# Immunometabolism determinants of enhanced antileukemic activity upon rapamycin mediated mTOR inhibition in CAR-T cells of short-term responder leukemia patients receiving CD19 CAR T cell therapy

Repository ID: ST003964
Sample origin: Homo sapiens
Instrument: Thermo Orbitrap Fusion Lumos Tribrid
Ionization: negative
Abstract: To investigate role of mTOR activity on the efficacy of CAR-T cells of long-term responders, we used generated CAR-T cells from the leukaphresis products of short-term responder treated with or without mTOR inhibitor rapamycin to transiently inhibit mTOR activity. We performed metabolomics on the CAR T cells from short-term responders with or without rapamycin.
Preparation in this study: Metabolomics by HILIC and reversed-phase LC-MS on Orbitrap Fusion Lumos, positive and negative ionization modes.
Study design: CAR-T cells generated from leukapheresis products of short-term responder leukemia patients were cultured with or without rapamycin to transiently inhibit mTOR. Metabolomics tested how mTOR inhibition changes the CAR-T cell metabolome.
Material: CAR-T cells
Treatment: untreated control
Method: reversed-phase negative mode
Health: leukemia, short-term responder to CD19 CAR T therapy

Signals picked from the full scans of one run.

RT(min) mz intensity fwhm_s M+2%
16.32 530.9894 2.3e5 5 -
16.32 595.0014 2.2e5 6 -
16.33 633.0360 4.4e5 115 -
16.33 523.0399 2.5e5 5 -
16.34 226.9947 6.4e5 94 -
16.34 457.2265 2.8e5 2 -
16.34 599.0151 2.4e5 8 -
16.34 545.0434 2.3e5 10 -
16.34 553.0314 2.2e5 11 -
16.34 573.0375 2.1e5 5 -
16.34 525.0556 2.1e5 7 -
16.35 338.9885 7.0e5 95 -
16.35 643.0401 3.0e5 8 -
16.35 625.0121 2.8e5 11 -
16.35 185.0031 2.4e5 7 -
16.36 761.0225 2.4e5 23 -
16.37 165.0409 5.0e5 7 -
16.37 313.0787 4.9e5 5 -
16.37 655.1594 4.1e5 3 -
16.38 645.0191 2.8e5 8 -
16.38 216.9895 2.8e5 11 -
16.38 340.2032 2.4e5 7 -
16.39 366.9833 4.4e5 95 -
16.39 497.4209 2.5e5 7 -
16.41 309.1742 4.9e5 20 -
16.41 258.9812 4.6e5 49 -
16.41 609.0178 2.9e5 14 -
16.41 277.0098 2.2e5 5 -
16.42 285.0164 2.4e5 10 -
16.42 659.0354 2.1e5 5 -
16.43 238.0721 3.8e5 10 -
16.44 725.0405 2.6e5 3 -
16.46 492.9932 3.6e5 67 -
16.46 531.0465 2.2e5 5 -
16.47 571.0219 3.3e5 58 -
16.48 637.0110 3.9e5 87 -
16.48 667.0221 2.4e5 11 -
16.48 515.0335 2.3e5 12 -
16.48 689.0238 2.1e5 3 -
16.49 116.9958 2.2e5 7 -
16.50 593.0252 2.8e5 14 -
16.50 665.0053 2.7e5 14 -
16.50 142.9926 2.6e5 44 -
16.50 236.9792 2.3e5 6 -
16.50 334.9770 2.2e5 11 -
16.50 375.0258 2.2e5 7 -
16.50 456.0173 2.1e5 10 -
16.51 563.0151 5.8e5 85 -
16.52 402.0084 2.3e5 6 -
16.53 365.0043 7.5e5 99 -
16.53 325.0096 6.0e5 101 -
16.53 519.0085 5.1e5 57 -
16.53 294.9829 3.5e5 72 -
16.53 625.0121 3.0e5 4 -
16.53 462.9843 2.6e5 2 -
16.53 438.9836 2.6e5 21 -
16.53 164.9969 2.6e5 17 -
16.53 441.0362 2.3e5 6 -
16.53 145.0507 2.3e5 10 -
16.54 589.0121 3.2e5 12 -
16.54 719.0132 2.3e5 8 -
16.55 404.9806 4.7e5 32 -
16.55 627.0290 3.5e5 25 -
16.55 579.0085 3.4e5 36 -
16.55 775.0366 2.2e5 6 -
16.56 286.9760 6.8e5 14 -
16.56 427.0027 6.0e5 92 -
16.56 629.0243 4.6e5 109 -
16.56 538.9962 3.6e5 71 -
16.56 414.9844 3.5e5 68 -
16.56 421.0295 2.8e5 16 -
16.56 584.9986 2.5e5 10 -
16.57 377.0042 7.0e5 91 -
16.57 298.9939 6.6e5 85 -
16.57 467.0338 6.4e5 90 -
16.57 495.0279 6.2e5 107 -
16.57 398.9897 6.2e5 73 -
16.57 345.0156 6.2e5 90 -
16.57 400.9875 4.7e5 64 -
16.57 218.9884 4.1e5 92 -
16.57 270.9812 3.8e5 90 -
16.57 412.9873 3.8e5 83 -
16.57 128.9968 3.6e5 112 -
16.57 551.0151 3.5e5 85 -
16.57 562.9951 2.9e5 15 -
16.57 330.9824 2.7e5 48 -
16.57 212.9976 2.5e5 3 -
16.57 575.0348 2.2e5 8 -
16.57 352.9865 7.3e5 35 -
16.57 466.9963 7.2e5 76 -
16.57 597.0181 6.2e5 101 -
16.57 348.9920 6.0e5 101 -
16.57 535.0215 5.9e5 79 -
16.57 130.9926 5.2e5 68 -
16.57 194.9884 4.9e5 50 -
16.57 340.9850 4.7e5 77 -
16.57 146.9875 4.6e5 91 -
16.57 595.0224 4.2e5 88 -
16.57 297.1531 4.2e5 31 -
16.57 514.9960 3.8e5 85 -
16.57 364.9860 3.6e5 94 -
16.57 426.9838 3.6e5 68 -
16.57 540.9926 3.5e5 73 -
16.57 583.0212 3.2e5 8 -
16.57 460.9870 3.0e5 32 -
16.57 536.9993 3.0e5 27 -
16.58 302.9879 7.5e5 86 -
16.58 479.0336 7.1e5 104 -
16.58 579.0273 6.9e5 99 -
16.58 497.0058 6.7e5 63 -
16.58 523.0018 6.6e5 91 -
16.58 488.9993 6.5e5 90 -
16.58 170.9875 6.2e5 110 -
16.58 456.9932 6.1e5 55 -
16.58 517.0307 5.8e5 78 -
16.58 372.9916 5.7e5 68 -
16.58 442.9963 4.8e5 90 -
16.58 548.9994 4.4e5 63 -
16.58 581.0057 4.4e5 59 -
16.58 294.1826 4.1e5 33 -
16.58 422.9905 4.0e5 79 -
16.58 190.9937 3.7e5 111 -
16.58 605.0049 3.7e5 75 -
16.58 743.0324 3.2e5 75 -
16.58 449.0432 3.0e5 105 -
16.58 443.0334 3.0e5 103 -
16.58 467.4104 2.9e5 4 -
16.58 180.9894 2.8e5 34 -
16.58 474.9835 2.4e5 17 -
16.58 484.0117 2.3e5 6 -
16.59 565.0113 7.0e5 92 -
16.59 428.9995 7.0e5 92 -
16.59 266.9866 6.6e5 45 -
16.59 478.9963 6.0e5 57 -
16.59 314.9882 5.6e5 92 -
16.59 476.9998 5.5e5 57 -
16.59 516.9930 4.3e5 63 -
16.59 250.9948 4.3e5 107 -
16.59 470.9894 3.8e5 63 -
16.59 645.0193 3.8e5 4 -
16.59 697.0113 3.3e5 37 -
16.59 378.9833 3.3e5 54 -
16.59 389.0226 3.0e5 107 -
16.60 292.9851 6.2e5 64 -
16.60 434.9903 6.1e5 61 -
16.60 322.9772 6.0e5 27 -
16.60 312.9914 5.9e5 90 -
16.60 446.9903 5.4e5 56 -
16.60 543.0088 5.1e5 91 -
16.60 278.9874 5.0e5 75 -
16.60 424.9872 4.6e5 48 -
16.60 613.0122 4.2e5 36 -
16.60 583.0017 4.1e5 93 -
16.60 615.0083 3.8e5 83 -
16.60 482.9901 3.7e5 75 -
16.60 643.0401 3.2e5 24 -
16.60 599.0351 3.0e5 53 -
16.60 424.0111 3.0e5 45 -
16.60 452.9807 2.5e5 15 -
16.61 244.9850 3.6e5 101 -
16.61 528.9930 3.5e5 59 -
16.61 504.9929 2.9e5 32 -
16.61 486.9833 2.8e5 24 -
16.61 200.9980 2.6e5 20 -
16.62 493.0119 7.3e5 92 -
16.62 464.9995 6.6e5 78 -
16.62 444.9937 5.0e5 58 -
16.62 454.9963 4.6e5 55 -
16.62 402.9842 4.3e5 62 -
16.62 665.0417 3.6e5 8 -
16.62 506.9896 3.4e5 46 -
16.62 356.9791 3.3e5 27 -
16.62 593.0055 3.2e5 20 -
16.62 462.9844 2.9e5 7 -
16.62 423.0265 2.4e5 24 -
16.62 285.0164 2.3e5 3 -
16.63 679.0207 4.4e5 83 -
16.64 463.0024 7.3e5 87 -
16.64 443.0152 7.1e5 90 -
16.64 343.0004 7.0e5 90 -
16.64 555.0079 5.8e5 92 -
16.64 521.0056 5.7e5 89 -
16.64 560.9988 3.4e5 71 -
16.64 593.0252 2.8e5 15 -
16.65 397.0109 7.5e5 99 -
16.65 318.9824 7.4e5 46 -
16.65 525.0185 6.5e5 78 -
16.65 527.0146 6.2e5 99 -
16.65 511.0024 5.7e5 90 -
16.65 342.9831 4.5e5 74 -
16.65 192.9894 4.3e5 68 -
16.65 550.9956 4.2e5 57 -
16.65 392.9806 3.7e5 35 -
16.65 379.1559 3.6e5 16 -
16.65 599.0150 3.3e5 22 -
16.65 320.9800 3.0e5 40 -
16.65 508.9863 2.9e5 33 -
16.65 441.0362 2.7e5 17 -
16.65 162.9825 2.7e5 36 -
16.65 649.0310 2.7e5 11 -
